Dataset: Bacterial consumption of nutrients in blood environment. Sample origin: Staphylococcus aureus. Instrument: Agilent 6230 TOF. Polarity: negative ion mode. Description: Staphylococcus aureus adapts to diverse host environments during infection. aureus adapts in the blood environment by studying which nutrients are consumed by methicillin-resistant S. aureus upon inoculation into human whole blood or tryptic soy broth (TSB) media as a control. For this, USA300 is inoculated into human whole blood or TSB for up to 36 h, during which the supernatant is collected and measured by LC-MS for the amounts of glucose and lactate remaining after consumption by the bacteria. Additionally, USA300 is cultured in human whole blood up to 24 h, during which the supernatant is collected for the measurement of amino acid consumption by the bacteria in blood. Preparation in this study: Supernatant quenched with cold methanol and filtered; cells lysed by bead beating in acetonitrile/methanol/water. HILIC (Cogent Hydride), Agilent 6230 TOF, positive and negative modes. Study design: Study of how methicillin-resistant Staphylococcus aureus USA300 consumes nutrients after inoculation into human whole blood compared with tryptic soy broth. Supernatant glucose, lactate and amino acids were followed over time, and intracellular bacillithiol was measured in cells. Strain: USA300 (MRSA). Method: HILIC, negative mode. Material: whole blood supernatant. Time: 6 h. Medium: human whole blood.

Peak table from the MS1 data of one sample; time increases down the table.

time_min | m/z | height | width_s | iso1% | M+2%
16.12 | 190.930 | 7.0e3 | 14 | - | -
16.12 | 313.929 | 6.4e3 | 26 | - | -
16.14 | 352.915 | 6.8e3 | 7 | - | -
16.15 | 290.939 | 1.1e4 | 8 | - | -
16.15 | 450.855 | 6.0e3 | 11 | - | -
16.17 | 362.932 | 8.8e3 | 37 | - | -
16.17 | 466.870 | 6.7e3 | 11 | - | -
16.17 | 434.870 | 6.1e3 | 98 | - | -
16.19 | 438.876 | 9.3e3 | 52 | - | -
16.19 | 460.871 | 7.1e3 | 29 | - | -
16.19 | 235.030 | 6.3e3 | 8 | - | -
16.20 | 294.892 | 8.0e3 | 40 | - | -
16.20 | 352.909 | 6.6e3 | 7 | - | -
16.20 | 354.920 | 6.6e3 | 10 | - | -
16.22 | 306.927 | 1.0e4 | 132 | - | -
16.22 | 436.875 | 7.3e3 | 159 | - | -
16.22 | 444.888 | 6.6e3 | 13 | - | -
16.22 | 252.938 | 6.6e3 | 31 | - | -
16.24 | 456.862 | 7.1e3 | 27 | - | -
16.27 | 90.133 | 1.5e4 | 8 | - | -
16.27 | 211.961 | 9.9e3 | 9 | - | -
16.27 | 454.855 | 6.3e3 | 63 | - | -
16.29 | 290.935 | 9.8e3 | 24 | - | -
16.29 | 506.853 | 6.8e3 | 11 | - | -
16.32 | 196.954 | 1.1e4 | 12 | - | -
16.32 | 186.970 | 8.2e3 | 37 | - | -
16.32 | 352.916 | 7.2e3 | 13 | - | -
16.32 | 424.890 | 6.6e3 | 20 | - | -
16.34 | 484.869 | 6.7e3 | 56 | - | -
16.34 | 544.835 | 6.3e3 | 72 | - | -
16.34 | 446.873 | 6.1e3 | 26 | - | -
16.35 | 1037.997 | 9.5e3 | 6 | - | -
16.35 | 472.876 | 6.3e3 | 14 | - | -
16.35 | 506.859 | 6.1e3 | 4 | - | -
16.37 | 474.867 | 6.1e3 | 32 | - | -
16.39 | 209.960 | 1.6e4 | 12 | - | -
16.39 | 322.918 | 7.2e3 | 7 | - | -
16.39 | 221.957 | 6.0e3 | 20 | - | -
16.40 | 289.944 | 7.4e3 | 15 | - | -
16.40 | 452.862 | 6.2e3 | 40 | - | -
16.44 | 211.962 | 9.7e3 | 6 | - | -
16.44 | 532.829 | 6.8e3 | 60 | - | -
16.45 | 430.866 | 1.0e4 | 74 | - | -
16.45 | 98.964 | 8.2e3 | 9 | - | -
16.45 | 234.918 | 7.8e3 | 31 | - | -
16.45 | 313.928 | 6.6e3 | 54 | - | -
16.45 | 444.880 | 5.9e3 | 22 | - | -
16.47 | 362.881 | 1.3e4 | 91 | - | -
16.47 | 196.954 | 1.2e4 | 13 | - | -
16.49 | 472.883 | 7.4e3 | 8 | - | -
16.49 | 506.860 | 6.4e3 | 8 | - | -
16.50 | 482.860 | 6.6e3 | 26 | - | -
16.50 | 407.900 | 6.3e3 | 194 | - | -
16.52 | 514.850 | 6.2e3 | 47 | - | -
16.54 | 128.970 | 1.6e4 | 85 | - | -
16.54 | 468.865 | 6.0e3 | 49 | - | -
16.55 | 205.960 | 8.9e3 | 162 | - | -
16.55 | 294.947 | 8.7e3 | 25 | - | -
16.55 | 550.852 | 7.3e3 | 30 | - | -
16.55 | 322.921 | 7.1e3 | 18 | - | -
16.55 | 456.863 | 6.7e3 | 16 | - | -
16.55 | 352.918 | 6.6e3 | 11 | - | -
16.59 | 90.126 | 1.6e4 | 22 | - | -
16.59 | 500.855 | 6.0e3 | 16 | - | -
16.60 | 209.957 | 1.6e4 | 17 | - | -
16.60 | 90.132 | 1.6e4 | 16 | - | -
16.60 | 206.961 | 7.8e3 | 18 | - | -
16.60 | 472.887 | 7.6e3 | 14 | - | -
16.60 | 466.873 | 7.4e3 | 37 | - | -
16.60 | 236.945 | 7.1e3 | 14 | - | -
16.60 | 326.908 | 6.0e3 | 49 | - | -
16.62 | 346.908 | 1.0e4 | 51 | - | -
16.62 | 428.896 | 9.4e3 | 9 | - | -
16.62 | 338.901 | 7.5e3 | 87 | - | -
16.65 | 196.956 | 1.1e4 | 15 | - | -
16.65 | 98.967 | 9.4e3 | 100 | - | -
16.65 | 566.847 | 7.2e3 | 36 | - | -
16.65 | 550.845 | 6.7e3 | 13 | - | -
16.70 | 362.932 | 8.2e3 | 23 | - | -
16.72 | 432.869 | 7.2e3 | 81 | - | -
16.72 | 486.868 | 6.5e3 | 45 | - | -
16.72 | 340.911 | 6.1e3 | 16 | - | -
16.74 | 351.928 | 6.6e3 | 55 | - | -
16.74 | 454.857 | 6.2e3 | 17 | - | -
16.75 | 400.898 | 7.1e3 | 30 | - | -
16.75 | 506.867 | 6.9e3 | 13 | - | -
16.75 | 206.957 | 6.6e3 | 10 | - | -
16.75 | 470.861 | 6.2e3 | 33 | - | -
16.77 | 234.916 | 7.0e3 | 14 | - | -
16.79 | 168.980 | 9.7e3 | 354 | - | -
16.79 | 444.882 | 7.4e3 | 19 | - | -
16.82 | 262.928 | 8.7e3 | 29 | - | -
16.82 | 460.864 | 6.5e3 | 6 | - | -
16.84 | 290.938 | 1.0e4 | 27 | - | -
16.84 | 313.932 | 6.9e3 | 17 | - | -
16.84 | 486.861 | 6.5e3 | 11 | - | -
16.85 | 374.906 | 7.5e3 | 53 | - | -
16.85 | 522.835 | 7.2e3 | 6 | - | -
16.87 | 240.932 | 1.0e4 | 65 | - | -
16.89 | 281.006 | 9.0e3 | 8 | - | -
16.89 | 550.855 | 7.4e3 | 25 | - | -
16.89 | 252.938 | 7.2e3 | 18 | - | -
16.89 | 276.923 | 6.1e3 | 12 | - | -
16.90 | 352.915 | 7.6e3 | 24 | - | -
16.94 | 90.134 | 1.5e4 | 14 | - | -
16.94 | 436.875 | 7.0e3 | 73 | - | -
16.94 | 236.945 | 6.2e3 | 7 | - | -
16.95 | 424.892 | 7.1e3 | 6 | - | -
16.97 | 414.886 | 9.1e3 | 111 | - | -
16.99 | 430.869 | 9.3e3 | 75 | - | -
16.99 | 482.865 | 6.1e3 | 12 | - | -
16.99 | 474.871 | 5.9e3 | 15 | - | -
17.04 | 306.925 | 1.0e4 | 255 | - | -
17.04 | 454.861 | 6.6e3 | 16 | - | -
17.05 | 290.933 | 8.7e3 | 19 | - | -
17.05 | 262.928 | 8.6e3 | 24 | - | -
17.05 | 486.869 | 7.3e3 | 11 | - | -
17.05 | 506.860 | 6.5e3 | 16 | - | -
17.07 | 466.867 | 7.0e3 | 9 | - | -
17.07 | 252.941 | 7.0e3 | 13 | - | -
17.07 | 462.852 | 6.2e3 | 73 | - | -
17.09 | 206.960 | 6.7e3 | 26 | - | -
17.10 | 486.859 | 5.9e3 | 10 | - | -
17.12 | 368.898 | 1.1e4 | 79 | - | -
17.13 | 1038.002 | 8.8e3 | 10 | - | -
17.13 | 312.907 | 7.6e3 | 61 | - | -
17.15 | 322.922 | 7.6e3 | 93 | - | -
17.17 | 283.003 | 7.5e3 | 76 | - | -
17.17 | 550.856 | 7.3e3 | 21 | - | -
17.17 | 354.920 | 6.8e3 | 6 | - | -
17.17 | 400.898 | 6.0e3 | 16 | - | -
17.18 | 250.962 | 1.3e4 | 286 | - | -
17.18 | 362.934 | 7.9e3 | 24 | - | -
17.20 | 289.942 | 8.2e3 | 21 | - | -
17.20 | 476.853 | 6.2e3 | 37 | - | -
17.22 | 90.131 | 1.6e4 | 7 | - | -
17.22 | 276.926 | 6.4e3 | 27 | - | -
17.23 | 522.830 | 7.8e3 | 85 | - | -
17.25 | 342.993 | 7.5e3 | 92 | - | -
17.25 | 506.864 | 6.6e3 | 11 | - | -
17.27 | 196.951 | 1.2e4 | 27 | - | -
17.27 | 290.936 | 1.0e4 | 14 | - | -
17.27 | 236.946 | 6.9e3 | 12 | - | -
17.27 | 486.869 | 6.8e3 | 9 | - | -
17.27 | 452.856 | 6.8e3 | 20 | - | -
17.28 | 356.914 | 9.5e3 | 74 | - | -
17.28 | 313.929 | 7.6e3 | 61 | - | -
17.28 | 454.853 | 6.9e3 | 40 | - | -
17.30 | 376.907 | 9.4e3 | 128 | - | -
17.30 | 236.950 | 6.2e3 | 17 | - | -
17.33 | 234.916 | 9.0e3 | 96 | - | -
17.33 | 294.947 | 7.3e3 | 7 | - | -
17.33 | 444.888 | 6.6e3 | 9 | - | -
17.35 | 240.930 | 9.6e3 | 18 | - | -
17.35 | 360.886 | 6.2e3 | 16 | - | -
17.37 | 422.864 | 6.0e3 | 61 | - | -
17.38 | 209.960 | 1.8e4 | 42 | - | -
17.38 | 290.933 | 9.1e3 | 11 | - | -
17.38 | 362.933 | 7.4e3 | 8 | - | -
17.38 | 205.962 | 6.7e3 | 12 | - | -
17.40 | 354.920 | 7.8e3 | 31 | - | -
17.40 | 464.847 | 7.5e3 | 133 | - | -
17.40 | 424.887 | 6.3e3 | 29 | - | -
17.42 | 362.880 | 1.5e4 | 36 | - | -
17.42 | 352.917 | 7.1e3 | 17 | - | -
17.42 | 482.859 | 6.5e3 | 54 | - | -
17.42 | 498.837 | 6.3e3 | 16 | - | -
17.47 | 342.985 | 6.7e3 | 6 | - | -
17.50 | 460.869 | 8.0e3 | 11 | - | -
17.50 | 318.927 | 6.6e3 | 35 | - | -
17.50 | 352.911 | 6.4e3 | 7 | - | -
17.52 | 500.851 | 6.4e3 | 55 | - | -
17.53 | 374.906 | 6.6e3 | 18 | - | -
17.60 | 211.961 | 9.6e3 | 26 | - | -
17.62 | 508.856 | 6.1e3 | 8 | - | -
17.62 | 476.855 | 6.0e3 | 34 | - | -
17.65 | 262.929 | 8.6e3 | 38 | - | -
17.65 | 566.851 | 6.7e3 | 49 | - | -
17.68 | 281.005 | 9.6e3 | 26 | - | -
17.68 | 474.877 | 6.3e3 | 34 | - | -
17.70 | 352.915 | 6.8e3 | 16 | - | -
17.72 | 90.130 | 1.5e4 | 23 | - | -
17.72 | 550.859 | 7.4e3 | 21 | - | -
17.72 | 544.831 | 6.3e3 | 16 | - | -
17.75 | 212.958 | 1.3e4 | 71 | - | -
17.75 | 446.881 | 7.0e3 | 11 | - | -
17.78 | 240.933 | 9.8e3 | 9 | - | -
17.78 | 360.888 | 6.1e3 | 26 | - | -
17.78 | 528.833 | 5.9e3 | 21 | - | -
17.80 | 1021.617 | 1.2e4 | 15 | - | -
17.80 | 1035.803 | 8.4e3 | 6 | - | -
17.80 | 468.869 | 6.0e3 | 27 | - | -
17.82 | 484.871 | 7.3e3 | 115 | - | -
17.82 | 436.878 | 6.8e3 | 7 | - | -
17.82 | 490.872 | 6.7e3 | 22 | - | -
17.82 | 452.861 | 6.3e3 | 38 | - | -
17.85 | 209.957 | 1.7e4 | 28 | - | -
17.85 | 376.910 | 7.8e3 | 5 | - | -
17.85 | 500.854 | 6.5e3 | 28 | - | -
17.85 | 486.861 | 6.1e3 | 13 | - | -
